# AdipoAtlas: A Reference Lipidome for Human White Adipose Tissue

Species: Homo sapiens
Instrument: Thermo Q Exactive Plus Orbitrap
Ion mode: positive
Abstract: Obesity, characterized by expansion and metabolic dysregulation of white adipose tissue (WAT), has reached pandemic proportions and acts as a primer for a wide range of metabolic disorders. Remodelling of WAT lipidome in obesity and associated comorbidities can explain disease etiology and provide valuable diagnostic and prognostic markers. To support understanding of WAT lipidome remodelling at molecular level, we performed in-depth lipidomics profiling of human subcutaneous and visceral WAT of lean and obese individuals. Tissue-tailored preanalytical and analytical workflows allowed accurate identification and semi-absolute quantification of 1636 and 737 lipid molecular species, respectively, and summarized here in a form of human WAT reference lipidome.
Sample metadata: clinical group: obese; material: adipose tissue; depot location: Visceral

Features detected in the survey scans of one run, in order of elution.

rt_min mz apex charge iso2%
10.20 767.025 1.1e6 1 -
10.21 193.086 2.7e6 1 -
10.21 389.197 1.5e6 - -
10.21 450.358 1.2e6 1 -
10.21 383.315 9.5e5 - -
10.21 395.214 1.9e6 1 -
10.21 745.012 8.7e5 - -
10.21 423.308 7.1e5 1 -
10.22 214.084 1.1e6 - -
10.23 501.355 1.3e6 - -
10.24 400.378 2.0e6 1 -
10.24 214.094 7.5e5 - -
10.25 422.360 1.1e6 - -
10.25 164.921 8.3e5 - -
10.25 551.425 7.8e5 - -
10.26 744.510 1.1e6 1 -
10.27 114.092 1.2e6 - -
10.28 332.292 1.4e6 1 -
10.28 214.084 9.6e5 - -
10.29 396.384 1.3e6 1 -
10.29 312.317 1.1e6 - -
10.29 167.034 7.7e5 - -
10.31 102.092 2.5e6 - -
10.32 100.076 6.3e6 - -
10.32 226.951 1.3e6 - -
10.33 279.159 2.4e6 1 -
10.33 722.497 9.9e5 - -
10.34 125.986 1.2e6 - -
10.35 103.956 1.5e6 - -
10.35 105.954 7.4e5 - -
10.36 141.000 3.7e6 - -
10.36 429.240 2.6e6 1 7
10.36 214.084 1.2e6 - -
10.36 722.999 8.7e5 2 -
10.37 567.420 2.3e6 1 -
10.38 549.409 3.2e6 1 8
10.38 114.092 1.3e6 - -
10.41 214.085 9.8e5 - -
10.41 220.935 8.3e5 - -
10.44 226.951 2.0e6 - -
10.44 114.092 1.2e6 - -
10.44 565.404 8.3e5 1 -
10.44 700.484 7.4e5 2 -
10.47 102.092 2.9e6 - -
10.50 102.092 2.5e6 - -
10.51 214.095 9.6e5 - -
10.53 149.023 1.9e6 - -
10.55 393.297 3.0e6 1 -
10.55 388.342 1.6e6 1 -
10.55 401.341 1.5e6 1 5
10.57 103.956 1.6e6 - -
10.57 214.085 9.4e5 - -
10.58 141.000 3.9e6 - -
10.58 118.065 2.5e6 - -
10.58 214.084 1.0e6 - -
10.59 419.313 8.8e5 1 -
10.59 397.331 8.9e5 1 -
10.61 102.092 3.0e6 - -
10.61 105.954 7.2e5 - -
10.61 414.358 6.7e5 - -
10.64 114.092 1.3e6 - -
10.64 164.921 7.4e5 - -
10.65 102.092 4.3e6 - -
10.65 226.952 2.0e6 - -
10.65 374.282 1.5e6 - -
10.65 456.368 1.1e6 - -
10.66 319.300 1.1e6 1 -
10.66 220.935 8.3e5 - -
10.66 358.308 4.9e6 1 2
10.66 141.000 3.7e6 - -
10.68 226.951 1.9e6 - -
10.69 214.095 1.1e6 - -
10.70 403.357 1.1e6 1 7
10.72 149.023 1.9e6 - -
10.72 114.092 1.3e6 - -
10.72 226.952 2.0e6 - -
10.77 141.000 3.6e6 - -
10.77 214.084 1.1e6 - -
10.78 342.337 1.8e6 1 -
10.78 103.956 1.6e6 - -
10.78 397.272 1.1e6 1 7
10.78 359.316 9.1e5 - -
10.79 325.310 2.2e6 1 -
10.79 350.305 7.0e5 1 -
10.79 125.986 1.0e6 - -
10.79 214.085 1.0e6 - -
10.81 141.000 3.9e6 - -
10.82 966.630 6.6e5 1 -
10.85 423.347 1.8e6 1 4
10.85 593.442 6.9e5 1 -
10.85 214.085 1.2e6 - -
10.88 118.065 2.1e6 - -
10.89 214.085 1.2e6 - -
10.91 125.986 1.1e6 - -
10.93 214.095 1.3e6 - -
10.93 338.342 9.3e5 - -
10.95 164.013 9.6e5 - -
10.96 118.065 2.1e6 - -
10.96 214.085 1.2e6 - -
10.97 141.000 3.7e6 - -
10.97 103.956 1.6e6 - -
11.00 118.065 2.2e6 - -
11.00 214.085 1.2e6 - -
11.02 629.433 8.1e5 - -
11.04 527.403 6.8e5 2 -
11.05 146.980 5.6e6 - -
11.06 256.227 1.1e6 - -
11.08 436.340 6.5e5 1 -
11.09 614.758 7.1e5 3 -
11.10 141.000 3.8e6 - -
11.11 159.030 8.1e5 - -
11.12 118.065 2.2e6 - -
11.12 214.084 1.1e6 - -
11.16 614.423 7.6e5 1 -
11.17 102.092 2.9e6 - -
11.17 149.023 1.8e6 - -
11.18 100.076 6.1e6 - -
11.18 463.378 2.4e6 1 6
11.18 599.748 8.4e5 - -
11.18 312.326 7.0e5 1 -
11.20 141.000 3.5e6 - -
11.20 114.092 1.2e6 - -
11.20 220.935 1.0e6 - -
11.21 600.082 7.2e5 3 -
11.22 118.065 2.1e6 - -
11.25 585.407 6.8e5 1 -
11.28 324.326 1.5e6 - -
11.29 141.000 3.8e6 - -
11.30 118.065 2.2e6 - -
11.31 214.085 1.2e6 - -
11.36 356.909 6.9e5 - -
11.36 100.076 6.3e6 - -
11.36 114.092 1.4e6 - -
11.36 433.331 7.6e5 1 -
11.39 214.085 1.2e6 - -
11.41 825.067 6.8e5 - -
11.42 100.076 6.2e6 - -
11.42 102.092 3.0e6 - -
11.42 368.425 1.9e6 1 -
11.44 164.921 8.8e5 - -
11.44 824.565 6.6e5 1 -
11.46 118.065 2.1e6 - -
11.46 214.095 9.3e5 - -
11.48 121.966 8.7e5 - -
11.48 236.072 6.6e5 - -
11.49 141.000 3.9e6 - -
11.49 118.065 2.2e6 - -
11.49 149.023 1.7e6 - -
11.49 103.956 1.6e6 - -
11.49 803.054 6.8e5 1 -
11.51 288.922 1.7e6 - -
11.52 435.347 1.3e6 1 -
11.53 100.076 5.7e6 - -
11.53 219.174 6.5e5 1 -
11.55 220.935 1.1e6 - -
11.55 214.095 1.1e6 - -
11.55 802.552 8.2e5 - -
11.56 226.952 2.4e6 1 -
11.56 118.065 2.1e6 - -
11.57 141.000 4.0e6 - -
11.59 102.092 2.7e6 - -
11.59 781.041 6.9e5 2 -
11.60 118.065 2.2e6 - -
11.62 100.076 5.7e6 - -
11.62 149.023 1.8e6 - -
11.65 214.084 1.2e6 - -
11.66 220.935 1.1e6 - -
11.68 441.298 1.3e6 - -
11.68 780.539 8.2e5 - -
11.68 336.326 7.9e5 1 -
11.68 759.028 7.2e5 - -
11.71 758.526 7.3e5 1 -
11.71 502.345 7.3e5 1 -
11.72 118.065 2.2e6 - -
11.72 223.097 8.6e5 - -
11.73 214.095 1.0e6 - -
11.74 214.085 1.2e6 - -
11.74 141.000 4.0e6 - -
11.74 212.074 2.0e6 - -
11.75 114.092 1.3e6 - -
11.75 298.311 1.0e6 1 -
11.75 391.288 8.2e5 1 -
11.76 102.092 3.2e6 - -
11.77 565.404 5.9e6 1 -
11.79 118.065 2.1e6 - -
11.79 223.133 7.5e5 1 -
11.81 283.206 3.2e6 2 -
11.83 466.366 5.2e6 - -
11.83 312.326 3.0e6 1 -
11.83 199.189 1.8e6 1 -
11.83 518.379 7.6e5 1 -
11.83 736.513 6.7e5 2 -
11.84 937.580 6.7e5 1 -
11.85 118.065 2.2e6 - -
11.86 410.399 1.1e6 1 -
11.86 159.030 7.8e5 - -
11.87 102.092 3.1e6 - -
11.87 171.149 7.3e5 - -
11.87 467.369 1.4e6 - -
11.91 118.065 2.2e6 - -
